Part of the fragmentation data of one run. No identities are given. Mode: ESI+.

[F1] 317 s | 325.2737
[57.071, 16]
[62.061, 16]
[64.044, 14]
[67.055, 21]
[69.071, 11]
[81.070, 30]
[83.086, 8]
[93.070, 16]
[95.086, 42]
[97.102, 8]
[105.070, 35]
[107.086, 29]
[109.102, 90]
[119.086, 44]
[121.101, 15]
[123.117, 13]
[131.086, 10]
[133.101, 29]
[135.117, 64]
[136.120, 5]
[137.133, 8]
[145.101, 19]
[147.117, 100]
[148.120, 6]
[149.132, 9]
[159.117, 14]
[161.132, 11]
[163.148, 7]
[165.128, 11]
[173.133, 9]
[187.148, 5]
[247.242, 6]
[259.242, 32]
[260.245, 5]
[271.242, 13]
[289.253, 5]

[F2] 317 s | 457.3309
[69.071, 26]
[81.070, 46]
[83.086, 19]
[93.070, 31]
[95.086, 80]
[105.070, 38]
[107.086, 69]
[109.101, 67]
[119.086, 75]
[121.065, 16]
[121.101, 65]
[123.080, 22]
[123.117, 39]
[131.086, 38]
[133.101, 61]
[135.117, 59]
[145.101, 52]
[147.117, 100]
[149.096, 18]
[149.132, 35]
[157.101, 18]
[159.117, 45]
[161.096, 37]
[161.132, 48]
[163.148, 36]
[173.133, 41]
[175.148, 43]
[177.164, 21]
[185.132, 23]
[187.148, 92]
[189.127, 31]
[189.164, 38]
[191.143, 78]
[199.148, 25]
[201.164, 63]
[203.179, 23]

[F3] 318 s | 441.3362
[55.055, 17]
[69.071, 28]
[81.070, 59]
[83.086, 41]
[85.065, 53]
[93.070, 40]
[95.086, 100]
[97.102, 36]
[105.070, 27]
[107.086, 86]
[109.101, 76]
[119.086, 52]
[121.101, 91]
[123.117, 44]
[125.096, 21]
[131.086, 20]
[133.101, 62]
[135.117, 78]
[137.132, 18]
[145.101, 41]
[147.117, 67]
[149.133, 53]
[159.117, 34]
[161.132, 67]
[163.148, 34]
[171.117, 20]
[173.132, 53]
[175.148, 50]
[177.164, 20]
[185.133, 28]
[187.148, 64]
[189.164, 41]
[201.164, 38]
[203.179, 29]
[215.179, 26]
[231.174, 17]

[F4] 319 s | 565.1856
[181.049, 2]
[207.065, 2]
[239.070, 1]
[268.073, 14]
[269.076, 2]
[283.096, 100]
[284.100, 11]
[307.096, 1]

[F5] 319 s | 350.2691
[58.066, 4]
[67.055, 3]
[69.070, 3]
[72.045, 31]
[81.070, 6]
[84.081, 6]
[86.061, 7]
[93.070, 4]
[95.086, 46]
[96.089, 2]
[105.070, 4]
[107.086, 5]
[109.101, 3]
[119.086, 3]
[121.101, 4]
[123.117, 11]
[133.101, 4]
[135.117, 3]
[145.101, 3]
[147.117, 5]
[149.096, 3]
[149.132, 4]
[159.117, 3]
[161.132, 4]
[174.990, 3]
[185.011, 4]
[189.006, 8]
[217.146, 3]
[261.221, 5]
[302.248, 14]
[304.265, 4]
[320.258, 48]
[321.262, 7]
[322.274, 31]
[323.277, 4]
[350.269, 100]

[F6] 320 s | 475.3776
[69.070, 22]
[81.070, 39]
[83.086, 27]
[93.070, 25]
[95.086, 100]
[99.081, 14]
[105.070, 14]
[107.086, 48]
[109.102, 77]
[111.081, 26]
[119.086, 29]
[121.101, 59]
[123.117, 85]
[127.112, 22]
[133.101, 42]
[135.081, 37]
[135.117, 65]
[145.101, 19]
[147.117, 31]
[149.096, 27]
[149.133, 33]
[159.117, 22]
[161.132, 32]
[173.132, 17]
[175.112, 16]
[175.148, 17]
[185.133, 14]
[187.149, 31]
[189.164, 31]
[199.148, 27]
[201.164, 16]
[203.144, 17]
[203.179, 21]
[205.158, 18]
[217.159, 53]
[439.357, 16]

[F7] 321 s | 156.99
[53.940, 1]
[72.938, 1]
[74.938, 29]
[78.998, 10]
[92.948, 9]
[97.008, 18]
[102.092, 2]
[106.992, 57]
[110.072, 2]
[113.964, 1]
[115.964, 100]
[116.960, 1]
[116.972, 1]
[125.003, 62]
[129.070, 2]
[130.008, 1]
[133.975, 17]
[142.078, 3]
[148.018, 1]

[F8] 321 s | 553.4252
[55.055, 35]
[67.055, 47]
[69.071, 50]
[79.055, 21]
[81.070, 87]
[83.086, 34]
[93.070, 53]
[95.086, 100]
[105.070, 39]
[107.086, 54]
[109.101, 50]
[119.086, 56]
[121.101, 56]
[123.117, 21]
[131.085, 48]
[133.101, 47]
[135.117, 28]
[143.086, 30]
[145.101, 60]
[147.117, 35]
[149.132, 21]
[157.101, 37]
[159.117, 63]
[161.132, 27]
[169.101, 26]
[171.117, 57]
[173.132, 44]
[183.117, 34]
[185.132, 57]
[187.148, 32]
[197.132, 27]
[199.149, 43]
[211.149, 25]
[213.164, 26]
[227.180, 25]
[553.426, 41]

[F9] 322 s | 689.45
[158.995, 13]
[170.995, 15]
[173.011, 16]
[174.990, 16]
[177.006, 8]
[185.011, 8]
[187.026, 7]
[189.005, 47]
[201.042, 33]
[203.021, 10]
[215.057, 16]
[229.037, 8]
[229.073, 6]
[230.045, 17]
[231.053, 8]
[247.047, 9]
[257.068, 6]
[262.034, 8]
[271.084, 8]
[271.120, 5]
[273.063, 6]
[275.079, 6]
[283.120, 7]
[285.099, 7]
[285.136, 7]
[301.096, 8]
[353.167, 6]
[355.178, 6]
[371.172, 37]
[372.191, 10]
[373.188, 100]
[374.191, 14]
[389.183, 55]
[390.187, 5]
[391.199, 66]
[392.199, 7]

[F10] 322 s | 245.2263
[55.055, 11]
[57.071, 22]
[67.055, 32]
[69.070, 26]
[71.086, 10]
[79.055, 19]
[81.070, 57]
[83.086, 13]
[91.055, 40]
[93.070, 38]
[95.086, 69]
[97.102, 9]
[105.070, 58]
[107.086, 39]
[109.101, 33]
[119.086, 98]
[121.101, 49]
[123.117, 14]
[133.101, 92]
[134.104, 8]
[135.117, 27]
[137.133, 8]
[147.117, 78]
[148.120, 6]
[149.132, 26]
[151.148, 6]
[159.117, 9]
[161.132, 63]
[162.136, 6]
[163.148, 28]
[175.148, 41]
[185.132, 6]
[189.164, 30]
[203.179, 12]
[227.180, 8]
[245.226, 100]

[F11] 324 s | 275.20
[55.055, 15]
[67.055, 23]
[69.070, 14]
[79.055, 12]
[81.070, 31]
[83.086, 13]
[91.055, 47]
[93.070, 21]
[95.086, 22]
[97.101, 6]
[105.070, 67]
[107.049, 5]
[107.086, 19]
[109.101, 10]
[117.070, 10]
[119.086, 50]
[121.101, 13]
[131.086, 29]
[133.101, 100]
[134.104, 7]
[135.117, 11]
[143.086, 7]
[145.101, 29]
[147.117, 55]
[148.120, 4]
[149.096, 8]
[157.101, 8]
[159.117, 19]
[161.132, 12]
[163.112, 5]
[171.117, 5]
[173.132, 10]
[197.133, 6]
[239.179, 5]
[257.190, 10]
[275.200, 82]

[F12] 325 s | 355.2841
[55.055, 60]
[57.034, 26]
[57.071, 13]
[65.986, 4]
[67.055, 62]
[69.070, 97]
[71.050, 8]
[71.086, 7]
[79.055, 18]
[81.070, 100]
[83.086, 71]
[85.065, 7]
[91.054, 10]
[93.070, 30]
[95.086, 97]
[96.089, 4]
[97.065, 10]
[97.101, 39]
[99.081, 5]
[105.070, 14]
[107.086, 23]
[109.101, 46]
[111.081, 5]
[111.117, 7]
[119.086, 13]
[121.101, 26]
[123.117, 20]
[133.101, 15]
[135.117, 13]
[147.117, 10]
[149.132, 6]
[161.132, 6]
[175.148, 4]
[308.899, 5]
[323.128, 7]
[339.990, 30]

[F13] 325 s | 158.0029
[55.935, 11]
[57.071, 2]
[60.987, 1]
[63.003, 2]
[72.938, 2]
[74.938, 16]
[75.936, 1]
[76.933, 11]
[78.998, 17]
[88.969, 2]
[90.948, 2]
[92.948, 5]
[94.944, 3]
[95.049, 1]
[97.008, 30]
[102.092, 6]
[106.992, 94]
[107.951, 2]
[115.964, 43]
[116.961, 3]
[117.070, 3]
[117.960, 33]
[125.003, 100]
[128.951, 15]
[129.070, 2]
[130.008, 2]
[131.085, 4]
[133.975, 7]
[134.971, 1]
[135.945, 6]
[135.970, 5]
[142.078, 2]
[146.961, 4]
[148.018, 2]
[153.956, 2]
[158.003, 2]

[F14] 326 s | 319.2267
[55.055, 2]
[57.070, 2]
[59.050, 2]
[69.070, 7]
[81.070, 8]
[83.086, 3]
[93.070, 5]
[95.086, 7]
[105.070, 13]
[107.086, 6]
[109.101, 5]
[119.086, 9]
[121.101, 4]
[123.117, 3]
[131.085, 2]
[133.101, 7]
[135.117, 3]
[137.133, 1]
[145.101, 3]
[147.117, 34]
[148.120, 2]
[149.133, 6]
[159.117, 2]
[161.096, 2]
[161.132, 9]
[175.112, 3]
[175.148, 9]
[189.127, 2]
[189.164, 2]
[201.164, 2]
[231.211, 100]
[232.214, 12]
[241.195, 2]
[259.206, 10]
[260.208, 2]
[319.226, 2]

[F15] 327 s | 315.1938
[60.045, 10]
[67.055, 2]
[69.070, 3]
[81.070, 1]
[93.070, 1]
[95.086, 4]
[97.101, 1]
[107.086, 4]
[109.102, 1]
[121.101, 2]
[131.086, 3]
[133.101, 2]
[145.065, 4]
[147.080, 5]
[147.117, 1]
[159.117, 1]
[171.080, 4]
[173.097, 1]
[187.112, 100]
[188.115, 8]
[197.133, 1]
[199.112, 12]
[209.132, 2]
[213.127, 9]
[227.143, 9]
[227.179, 2]
[251.180, 1]
[255.174, 1]
[266.248, 5]
[269.189, 6]
[273.149, 1]
[315.195, 18]

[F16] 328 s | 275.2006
[55.055, 22]
[57.034, 20]
[67.055, 30]
[69.070, 23]
[79.055, 25]
[81.070, 41]
[83.086, 17]
[91.055, 58]
[93.070, 34]
[95.086, 38]
[105.070, 94]
[107.086, 33]
[109.065, 11]
[109.101, 16]
[117.070, 15]
[119.086, 91]
[121.101, 23]
[131.086, 27]
[133.101, 100]
[134.105, 8]
[135.081, 10]
[135.117, 11]
[137.096, 8]
[145.101, 33]
[147.117, 84]
[149.096, 16]
[157.102, 10]
[159.117, 30]
[161.132, 27]
[163.112, 8]
[171.117, 8]
[173.132, 15]
[219.174, 36]
[239.179, 7]
[257.190, 17]
[275.200, 95]

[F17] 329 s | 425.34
[64.076, 22]
[67.055, 15]
[69.070, 24]
[81.070, 57]
[83.086, 16]
[93.070, 32]
[95.086, 100]
[105.070, 25]
[107.086, 53]
[109.101, 73]
[110.105, 13]
[119.086, 40]
[121.101, 62]
[123.117, 49]
[131.085, 14]
[133.101, 42]
[135.117, 54]
[137.133, 30]
[145.101, 21]
[147.117, 44]
[149.132, 39]
[157.101, 15]
[159.117, 23]
[161.132, 37]
[163.148, 34]
[173.133, 24]
[175.148, 34]
[177.164, 21]
[185.133, 15]
[187.148, 21]
[189.164, 32]
[191.180, 24]
[201.164, 18]
[203.180, 32]
[205.196, 16]
[217.195, 30]

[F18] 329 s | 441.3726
[69.070, 17]
[81.070, 61]
[93.070, 34]
[95.086, 83]
[105.070, 31]
[107.086, 66]
[109.101, 76]
[119.086, 47]
[121.101, 66]
[123.117, 100]
[131.085, 19]
[133.101, 49]
[135.117, 90]
[137.132, 18]
[145.101, 43]
[147.117, 54]
[149.132, 54]
[157.101, 16]
[159.117, 43]
[161.133, 46]
[163.148, 25]
[171.117, 16]
[173.132, 33]
[175.148, 35]
[177.164, 22]
[185.132, 18]
[187.148, 59]
[189.164, 32]
[201.164, 36]
[203.180, 19]
[215.179, 21]
[217.195, 18]
[227.179, 59]
[229.195, 29]
[257.226, 27]
[267.211, 17]

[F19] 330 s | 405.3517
[69.070, 15]
[81.070, 39]
[93.070, 16]
[95.086, 54]
[105.070, 15]
[107.086, 37]
[109.101, 42]
[119.086, 29]
[121.101, 34]
[123.117, 36]
[133.101, 25]
[135.117, 28]
[137.133, 23]
[145.101, 20]
[147.117, 24]
[149.133, 22]
[159.117, 21]
[161.132, 33]
[163.148, 28]
[173.133, 17]
[175.148, 30]
[177.164, 14]
[185.132, 18]
[187.148, 25]
[189.164, 28]
[199.148, 29]
[201.164, 31]
[203.179, 18]
[213.164, 22]
[215.179, 19]
[227.179, 18]
[229.195, 21]
[241.195, 17]
[267.211, 27]
[281.227, 21]
[405.352, 100]

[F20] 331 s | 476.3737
[69.070, 27]
[81.070, 39]
[83.086, 35]
[85.065, 100]
[93.070, 26]
[95.086, 72]
[97.101, 60]
[105.070, 24]
[107.086, 63]
[109.101, 55]
[119.086, 43]
[121.101, 59]
[123.117, 25]
[133.101, 71]
[135.117, 47]
[143.107, 21]
[145.101, 40]
[147.117, 73]
[149.133, 37]
[159.116, 49]
[161.132, 68]
[163.148, 26]
[171.117, 23]
[173.133, 47]
[175.148, 49]
[187.148, 84]
[189.164, 34]
[191.142, 24]
[199.148, 30]
[201.164, 43]
[203.143, 35]
[205.158, 41]
[213.165, 31]
[231.174, 32]
[249.185, 21]
[405.316, 31]

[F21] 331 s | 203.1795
[55.055, 4]
[67.055, 6]
[69.070, 9]
[79.055, 2]
[81.070, 24]
[83.086, 5]
[84.960, 16]
[91.055, 6]
[93.070, 13]
[95.086, 63]
[96.089, 4]
[102.971, 2]
[105.070, 28]
[107.086, 31]
[109.101, 46]
[110.105, 3]
[119.086, 40]
[120.089, 3]
[121.101, 21]
[123.117, 10]
[133.101, 40]
[134.104, 3]
[135.117, 5]
[143.086, 3]
[145.101, 4]
[146.104, 3]
[147.117, 68]
[148.120, 5]
[160.122, 2]
[161.132, 29]
[162.136, 3]
[162.973, 3]
[175.148, 11]
[180.984, 3]
[185.132, 3]
[203.179, 100]

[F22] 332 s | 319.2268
[81.070, 21]
[93.070, 21]
[95.086, 29]
[99.081, 29]
[107.086, 43]
[109.101, 24]
[119.085, 25]
[121.101, 32]
[125.096, 25]
[127.076, 24]
[133.101, 35]
[135.080, 37]
[135.117, 74]
[137.096, 21]
[145.101, 20]
[147.116, 24]
[149.096, 21]
[151.112, 27]
[161.133, 40]
[163.111, 18]
[165.091, 18]
[167.107, 18]
[175.112, 25]
[177.127, 31]
[185.132, 26]
[199.148, 35]
[201.127, 36]
[213.127, 24]
[215.143, 32]
[227.143, 22]
[241.195, 34]
[259.205, 27]
[269.190, 100]
[287.200, 43]
[301.214, 29]
[319.223, 30]

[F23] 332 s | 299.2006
[55.055, 9]
[57.071, 6]
[69.070, 6]
[81.070, 6]
[83.086, 12]
[85.065, 8]
[95.086, 8]
[99.081, 11]
[104.071, 4]
[109.102, 9]
[145.065, 4]
[147.080, 14]
[159.080, 8]
[161.096, 6]
[171.080, 8]
[173.096, 54]
[174.100, 4]
[184.088, 6]
[185.096, 17]
[187.112, 46]
[197.096, 15]
[198.104, 8]
[199.112, 33]
[201.127, 18]
[211.112, 56]
[212.115, 10]
[213.094, 17]
[213.127, 100]
[214.131, 10]
[215.143, 11]
[225.127, 23]
[227.143, 8]
[239.143, 13]
[241.158, 10]
[281.190, 26]
[299.200, 15]

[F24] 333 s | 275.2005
[55.019, 11]
[55.055, 31]
[67.055, 53]
[69.070, 23]
[79.055, 47]
[81.070, 48]
[83.086, 16]
[91.055, 44]
[93.070, 42]
[95.086, 34]
[97.065, 13]
[97.101, 11]
[105.070, 65]
[107.049, 20]
[107.086, 64]
[109.065, 9]
[109.101, 42]
[117.070, 14]
[119.086, 67]
[121.101, 29]
[123.117, 10]
[125.096, 11]
[131.086, 24]
[133.101, 84]
[135.080, 13]
[135.117, 13]
[145.101, 30]
[147.117, 61]
[149.096, 100]
[159.117, 24]
[161.132, 21]
[163.112, 7]
[173.132, 14]
[229.194, 17]
[257.189, 14]
[275.200, 72]

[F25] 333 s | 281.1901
[55.055, 15]
[57.071, 8]
[67.055, 18]
[69.070, 19]
[81.070, 28]
[83.086, 21]
[95.086, 57]
[96.089, 8]
[97.101, 11]
[107.086, 8]
[109.101, 52]
[110.105, 7]
[121.101, 7]
[147.080, 18]
[147.117, 7]
[159.080, 8]
[161.096, 9]
[171.080, 9]
[173.096, 44]
[185.096, 20]
[187.111, 39]
[195.080, 7]
[197.096, 39]
[199.112, 23]
[211.112, 100]
[212.116, 18]
[224.116, 11]
[225.127, 74]
[226.131, 13]
[237.127, 13]
[238.133, 12]
[239.143, 38]
[252.150, 22]
[253.158, 12]
[266.166, 11]
[281.189, 68]

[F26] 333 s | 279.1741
[55.055, 8]
[57.071, 10]
[64.050, 9]
[67.055, 83]
[69.070, 19]
[79.055, 9]
[81.070, 100]
[83.086, 12]
[93.070, 14]
[95.086, 87]
[107.086, 13]
[109.101, 43]
[121.101, 16]
[123.117, 26]
[135.117, 12]
[137.132, 8]
[149.023, 27]
[195.117, 22]
[209.132, 8]
[211.111, 52]
[218.109, 9]
[219.116, 21]
[221.096, 21]
[221.132, 24]
[223.111, 76]
[224.115, 9]
[235.112, 10]
[235.148, 22]
[236.119, 16]
[237.127, 44]
[246.140, 14]
[250.135, 16]
[251.142, 12]
[261.164, 40]
[264.151, 16]
[279.174, 57]

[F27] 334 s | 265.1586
[55.055, 9]
[64.074, 17]
[69.070, 18]
[81.070, 11]
[95.086, 20]
[101.023, 11]
[107.086, 14]
[109.101, 10]
[121.101, 9]
[135.081, 9]
[163.075, 10]
[167.070, 11]
[177.091, 11]
[181.101, 36]
[194.093, 38]
[195.082, 10]
[195.116, 15]
[197.096, 53]
[205.101, 21]
[206.108, 11]
[207.080, 18]
[207.116, 10]
[209.096, 100]
[210.099, 13]
[221.098, 11]
[221.132, 57]
[222.104, 12]
[222.137, 12]
[223.112, 55]
[223.147, 32]
[224.116, 8]
[232.124, 16]
[237.126, 9]
[247.148, 74]
[248.151, 11]
[265.157, 18]

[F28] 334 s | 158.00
[55.935, 10]
[57.071, 2]
[60.987, 2]
[63.003, 2]
[72.938, 2]
[74.938, 20]
[75.936, 2]
[76.933, 12]
[78.998, 18]
[88.969, 2]
[90.948, 2]
[92.948, 6]
[94.944, 4]
[95.049, 1]
[97.008, 32]
[102.092, 7]
[106.992, 99]
[107.951, 2]
[107.996, 1]
[114.972, 1]
[115.964, 54]
[116.961, 3]
[117.960, 39]
[125.003, 100]
[128.951, 13]
[129.070, 1]
[130.008, 3]
[131.086, 2]
[133.975, 9]
[135.945, 6]
[135.970, 7]
[142.078, 2]
[146.961, 3]
[148.018, 2]
[153.955, 2]
[158.003, 2]

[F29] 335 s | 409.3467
[69.070, 24]
[81.070, 49]
[83.086, 17]
[85.065, 82]
[93.070, 26]
[95.086, 100]
[105.070, 23]
[107.086, 61]
[109.101, 78]
[119.086, 43]
[121.101, 70]
[123.117, 48]
[133.101, 48]
[135.117, 58]
[137.132, 32]
[145.101, 34]
[147.117, 51]
[149.132, 45]
[151.148, 15]
[159.117, 31]
[161.132, 60]
[163.148, 46]
[173.132, 36]
[175.148, 47]
[177.164, 30]
[187.148, 52]
[189.164, 43]
[191.179, 36]
[199.148, 17]
[201.164, 32]
[203.179, 58]
[205.195, 19]
[215.179, 22]
[217.195, 49]
[391.336, 34]
[409.346, 28]

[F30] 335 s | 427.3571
[69.070, 19]
[81.070, 59]
[85.065, 54]
[93.070, 26]
[95.086, 100]
[105.070, 21]
[107.086, 55]
[109.101, 72]
[119.086, 46]
[121.101, 65]
[123.117, 69]
[133.101, 47]
[135.117, 47]
[137.132, 20]
[145.101, 31]
[147.117, 46]
[149.132, 41]
[159.117, 45]
[161.132, 45]
[163.148, 29]
[173.132, 49]
[175.148, 60]
[177.164, 29]
[187.148, 50]
[189.164, 49]
[201.164, 27]
[203.179, 40]
[213.164, 46]
[215.179, 61]
[229.195, 17]
[231.174, 34]
[233.190, 25]
[243.211, 44]
[253.195, 21]
[271.205, 23]
[409.345, 19]

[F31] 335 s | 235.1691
[57.071, 34]
[58.074, 1]
[67.055, 1]
[79.055, 1]
[81.070, 2]
[91.055, 1]
[93.070, 2]
[95.086, 2]
[105.070, 1]
[107.086, 1]
[109.101, 1]
[119.086, 2]
[121.101, 2]
[123.044, 2]
[133.101, 2]
[135.117, 1]
[147.116, 1]
[159.117, 1]
[161.133, 1]
[175.148, 2]
[179.106, 45]
[180.110, 4]
[189.163, 1]
[199.148, 1]
[217.159, 1]
[219.137, 1]
[220.124, 1]
[235.169, 100]

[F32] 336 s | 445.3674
[67.055, 9]
[69.070, 12]
[71.050, 8]
[81.070, 34]
[83.086, 9]
[85.065, 16]
[93.070, 17]
[95.086, 100]
[105.070, 14]
[107.086, 45]
[109.101, 39]
[113.096, 14]
[119.086, 33]
[121.101, 47]
[123.117, 27]
[131.086, 7]
[133.101, 41]
[135.117, 52]
[137.133, 20]
[145.101, 18]
[147.117, 32]
[149.132, 29]
[151.112, 7]
[159.117, 20]
[161.132, 33]
[163.148, 20]
[173.133, 15]
[175.148, 28]
[177.163, 11]
[187.148, 17]
[189.163, 42]
[191.179, 9]
[201.164, 27]
[203.179, 15]
[215.179, 8]
[219.174, 12]

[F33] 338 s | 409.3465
[69.070, 26]
[81.070, 52]
[83.086, 18]
[85.065, 53]
[93.070, 29]
[95.086, 100]
[105.070, 30]
[107.086, 65]
[109.101, 74]
[119.086, 42]
[121.101, 69]
[123.117, 40]
[131.086, 16]
[133.101, 49]
[135.117, 49]
[137.132, 22]
[145.101, 36]
[147.117, 49]
[149.132, 50]
[159.117, 49]
[161.132, 49]
[163.148, 47]
[173.132, 27]
[175.148, 53]
[177.164, 39]
[187.148, 68]
[189.164, 39]
[191.179, 28]
[199.148, 16]
[201.164, 36]
[203.179, 52]
[213.163, 20]
[215.179, 22]
[217.195, 32]
[391.336, 18]
[409.348, 24]

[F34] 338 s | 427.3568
[64.044, 34]
[67.055, 16]
[69.071, 22]
[81.070, 54]
[85.065, 39]
[93.070, 34]
[95.086, 100]
[105.070, 22]
[107.086, 56]
[109.101, 66]
[119.086, 49]
[121.101, 52]
[123.117, 54]
[133.101, 48]
[135.117, 40]
[137.132, 19]
[145.101, 34]
[147.117, 43]
[149.132, 55]
[159.117, 32]
[161.132, 49]
[163.148, 35]
[167.070, 29]
[173.133, 36]
[175.148, 44]
[177.164, 27]
[187.148, 47]
[189.164, 45]
[201.163, 27]
[203.179, 33]
[213.164, 33]
[215.179, 46]
[227.179, 15]
[231.174, 26]
[243.210, 33]
[271.205, 17]

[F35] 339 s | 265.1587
[57.070, 5]
[67.055, 7]
[69.070, 6]
[81.070, 12]
[95.086, 15]
[107.086, 6]
[109.101, 10]
[119.086, 5]
[121.101, 7]
[181.101, 30]
[193.101, 5]
[195.080, 11]
[195.117, 15]
[197.096, 45]
[204.094, 7]
[205.101, 21]
[206.108, 7]
[207.080, 15]
[207.117, 9]
[209.096, 100]
[210.099, 11]
[217.102, 7]
[221.098, 9]
[221.132, 46]
[222.104, 10]
[222.138, 11]
[223.112, 47]
[223.147, 30]
[224.116, 7]
[232.124, 15]
[236.120, 8]
[237.128, 7]
[247.148, 64]
[248.151, 11]
[250.136, 5]
[265.158, 23]

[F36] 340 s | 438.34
[69.070, 19]
[81.070, 51]
[83.086, 15]
[93.070, 28]
[95.086, 93]
[105.070, 36]
[107.086, 66]
[109.101, 67]
[119.086, 51]
[121.101, 87]
[123.117, 40]
[131.086, 10]
[133.101, 59]
[135.117, 60]
[137.096, 14]
[137.132, 31]
[145.101, 20]
[147.117, 82]
[149.132, 45]
[153.091, 12]
[159.117, 28]
[161.132, 98]
[163.148, 34]
[167.107, 10]
[173.132, 31]
[175.148, 100]
[177.164, 17]
[187.148, 20]
[189.164, 46]
[191.179, 25]
[199.148, 10]
[201.164, 23]
[203.179, 51]
[205.195, 23]
[215.179, 15]
[217.195, 36]

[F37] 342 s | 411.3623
[63.888, 29]
[67.055, 13]
[69.071, 23]
[81.070, 59]
[83.086, 17]
[93.070, 30]
[95.086, 100]
[105.070, 22]
[107.086, 49]
[109.102, 70]
[119.086, 31]
[121.101, 55]
[123.117, 39]
[133.101, 38]
[135.117, 42]
[137.132, 23]
[145.101, 14]
[147.117, 41]
[149.132, 34]
[156.039, 12]
[159.117, 15]
[161.133, 37]
[163.148, 32]
[169.047, 46]
[173.133, 16]
[175.148, 29]
[177.164, 30]
[187.148, 18]
[189.164, 38]
[191.180, 19]
[201.164, 13]
[203.179, 39]
[205.196, 12]
[215.180, 13]
[217.195, 13]
[393.352, 11]

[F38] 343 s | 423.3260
[69.034, 20]
[69.071, 12]
[81.070, 27]
[85.065, 44]
[93.070, 18]
[95.086, 49]
[105.070, 27]
[107.086, 38]
[109.101, 40]
[119.086, 42]
[121.101, 44]
[123.117, 21]
[131.086, 16]
[133.101, 40]
[135.117, 27]
[137.096, 100]
[145.101, 31]
[147.117, 31]
[149.096, 30]
[149.132, 23]
[157.101, 16]
[159.117, 36]
[161.132, 32]
[163.148, 15]
[171.117, 22]
[173.132, 35]
[175.148, 31]
[185.133, 15]
[187.148, 27]
[189.164, 21]
[191.143, 13]
[199.148, 23]
[201.164, 23]
[213.164, 18]
[217.159, 24]
[231.174, 13]

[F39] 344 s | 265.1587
[67.055, 4]
[81.070, 5]
[95.086, 4]
[109.102, 4]
[179.086, 3]
[181.067, 3]
[181.101, 33]
[193.101, 5]
[195.080, 6]
[195.117, 13]
[197.096, 48]
[198.100, 5]
[204.093, 7]
[205.101, 22]
[206.108, 11]
[207.081, 17]
[207.116, 9]
[208.086, 4]
[209.096, 100]
[210.099, 11]
[217.101, 6]
[218.108, 4]
[221.098, 10]
[221.132, 51]
[222.104, 10]
[222.137, 11]
[223.112, 56]
[223.147, 31]
[224.116, 6]
[224.151, 4]
[232.124, 15]
[236.120, 5]
[237.127, 5]
[247.148, 69]
[248.151, 10]
[265.159, 24]

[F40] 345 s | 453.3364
[57.071, 15]
[64.082, 34]
[67.055, 15]
[69.071, 28]
[81.070, 70]
[83.086, 19]
[93.070, 20]
[95.086, 100]
[105.071, 15]
[107.086, 46]
[109.101, 62]
[119.086, 25]
[121.101, 46]
[123.117, 44]
[133.101, 31]
[135.117, 31]
[137.132, 73]
[145.101, 22]
[147.117, 25]
[149.096, 15]
[149.132, 22]
[157.101, 15]
[159.117, 30]
[161.132, 19]
[171.117, 18]
[173.132, 18]
[175.148, 18]
[185.132, 20]
[187.148, 19]
[189.164, 15]
[199.149, 15]
[201.164, 19]
[211.148, 14]
[213.164, 15]
[407.331, 14]
[453.341, 28]

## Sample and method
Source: Euphorbiaceae
MS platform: Q-Exactive Plus
Preparation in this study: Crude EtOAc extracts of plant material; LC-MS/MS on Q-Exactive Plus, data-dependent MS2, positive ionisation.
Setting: New Caledonia
Material: plant crude extract
Method: Q-Exactive Plus, ddMS2, positive mode
Extract: ethyl acetate
Data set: New Caledonian Euphorbiaceae part2
